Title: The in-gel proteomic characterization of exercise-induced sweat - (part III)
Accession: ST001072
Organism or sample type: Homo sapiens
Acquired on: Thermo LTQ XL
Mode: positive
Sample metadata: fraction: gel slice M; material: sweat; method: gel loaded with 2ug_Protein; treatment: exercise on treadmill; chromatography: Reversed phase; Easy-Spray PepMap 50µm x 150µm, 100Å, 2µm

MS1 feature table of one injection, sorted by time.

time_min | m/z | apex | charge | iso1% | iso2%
43.73 | 902.263 | 6.5e3 | - | - | -
43.73 | 358.065 | 2.8e3 | - | - | -
43.86 | 1024.822 | 1.3e4 | - | - | -
43.86 | 1025.153 | 1.2e4 | - | - | -
43.86 | 1284.623 | 7.7e3 | - | - | -
43.86 | 741.192 | 3.3e3 | - | - | -
44.01 | 986.067 | 1.0e4 | 2 | 128 | -
44.01 | 709.370 | 6.9e3 | - | - | -
44.01 | 785.389 | 5.6e3 | - | - | -
44.01 | 860.735 | 4.4e3 | - | - | -
44.01 | 777.621 | 4.0e3 | - | - | -
44.01 | 434.881 | 3.2e3 | - | - | -
44.15 | 929.983 | 4.1e4 | 3 | 201 | -
44.15 | 1116.178 | 2.3e4 | - | - | -
44.15 | 1115.978 | 1.7e4 | - | - | -
44.15 | 929.815 | 1.6e4 | - | - | -
44.15 | 1116.580 | 1.6e4 | - | - | -
44.15 | 1116.381 | 1.3e4 | - | - | -
44.15 | 838.747 | 7.5e3 | - | - | -
44.15 | 941.813 | 4.4e3 | - | - | -
44.15 | 944.491 | 4.1e3 | 3 | 173 | -
44.29 | 1116.779 | 6.5e3 | - | - | -
44.68 | 505.103 | 7.9e3 | - | - | -
44.68 | 1110.373 | 5.2e3 | - | - | -
44.68 | 878.436 | 4.9e3 | - | - | -
44.68 | 999.490 | 3.6e3 | - | - | -
44.82 | 1112.980 | 3.7e4 | - | - | -
44.82 | 591.645 | 3.0e4 | - | - | -
44.82 | 927.149 | 2.3e4 | - | - | -
44.82 | 1112.779 | 2.2e4 | - | - | -
44.82 | 1112.579 | 1.5e4 | 1 | 107 | -
44.82 | 1113.380 | 1.3e4 | - | - | -
44.82 | 924.648 | 1.3e4 | 2 | 67 | -
44.82 | 925.647 | 7.4e3 | - | - | -
44.82 | 924.480 | 5.4e3 | 3 | 150 | -
44.82 | 743.389 | 5.0e3 | - | - | -
44.82 | 774.381 | 2.6e3 | - | - | -
44.82 | 669.330 | 2.5e3 | - | - | -
44.95 | 1026.813 | 1.5e4 | - | - | -
44.95 | 1025.817 | 6.6e3 | 3 | 229 | -
